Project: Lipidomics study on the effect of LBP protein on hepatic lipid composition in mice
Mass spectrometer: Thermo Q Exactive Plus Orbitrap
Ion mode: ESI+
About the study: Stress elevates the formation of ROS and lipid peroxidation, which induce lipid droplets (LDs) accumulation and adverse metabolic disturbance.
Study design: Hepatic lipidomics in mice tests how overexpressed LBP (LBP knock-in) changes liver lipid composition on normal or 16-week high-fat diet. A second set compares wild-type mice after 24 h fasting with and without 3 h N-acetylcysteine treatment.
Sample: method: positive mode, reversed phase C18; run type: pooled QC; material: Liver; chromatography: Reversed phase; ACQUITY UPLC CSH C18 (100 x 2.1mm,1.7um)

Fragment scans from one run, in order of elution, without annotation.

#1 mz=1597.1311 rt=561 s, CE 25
806.570:12
785.592:38
784.588:170
502.331:11
186.078:11
185.077:43
184.074:999
125.000:18
86.097:42

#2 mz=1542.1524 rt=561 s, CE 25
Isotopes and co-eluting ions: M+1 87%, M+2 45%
1542.152:32
784.588:101
758.573:109
198.090:19
184.074:999
125.000:14
86.097:33

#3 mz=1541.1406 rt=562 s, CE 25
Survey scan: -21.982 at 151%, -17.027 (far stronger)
1541.138:13
783.577:22
782.572:85
759.575:22
758.573:85
198.090:19
185.077:29
184.074:999
125.000:20
86.097:44

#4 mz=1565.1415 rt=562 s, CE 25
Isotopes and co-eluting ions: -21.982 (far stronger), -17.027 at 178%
1565.139:18
807.576:24
806.572:111
784.588:19
782.573:26
780.555:53
758.573:58
747.499:25
721.481:25
623.503:34
597.487:29
502.332:14
198.090:21
185.078:33
184.074:999
146.982:39
125.001:21
86.097:63

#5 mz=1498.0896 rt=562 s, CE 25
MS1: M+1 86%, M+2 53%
758.572:286
184.074:999
125.000:13
86.097:23

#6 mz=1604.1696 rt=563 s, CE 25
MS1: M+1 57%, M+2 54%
1604.175:27
820.589:95
819.611:15
818.616:13
784.589:88
650.523:16
649.524:15
600.510:38
599.506:131
313.275:47
198.090:17
185.077:20
184.074:999
125.000:18
86.097:39

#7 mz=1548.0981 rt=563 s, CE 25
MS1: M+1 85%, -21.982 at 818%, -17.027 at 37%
808.586:145
807.574:138
806.571:112
784.590:31
748.500:43
747.496:43
624.507:56
623.504:62
602.523:12
601.521:13
186.078:15
185.077:42
184.074:999
146.982:57
125.000:16
86.097:47

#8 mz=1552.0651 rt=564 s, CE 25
786.595:39
785.592:70
784.589:40
627.538:66
600.509:224
599.506:999
341.307:25
330.281:23
314.278:30
313.275:314
203.180:43
186.079:22
185.078:89
184.074:775
119.086:23
95.086:32
86.097:24
81.071:22

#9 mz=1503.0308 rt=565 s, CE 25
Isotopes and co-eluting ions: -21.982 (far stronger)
763.510:230
762.506:999
761.585:35
760.579:47
759.575:29
720.469:69
719.465:347
639.499:31
622.492:155
621.488:783
599.506:118
313.275:51
186.078:50
185.078:93
184.074:493
164.009:392
120.967:126
84.720:33

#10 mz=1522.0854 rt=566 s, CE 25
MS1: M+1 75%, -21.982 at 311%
782.572:250
781.558:70
780.556:60
758.573:22
722.486:32
721.482:28
626.526:37
625.522:37
600.510:20
599.506:30
598.491:37
597.487:41
339.292:13
313.274:12
184.074:999
146.982:45
125.001:14
86.097:39

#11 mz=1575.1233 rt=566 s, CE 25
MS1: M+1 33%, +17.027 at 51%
835.609:10
834.605:39
809.592:34
808.588:132
185.077:25
184.074:999
125.001:19
86.097:35

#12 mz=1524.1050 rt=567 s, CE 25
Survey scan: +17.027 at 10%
784.591:79
783.575:20
782.572:17
758.573:128
185.077:13
184.074:999
125.001:14
86.097:26
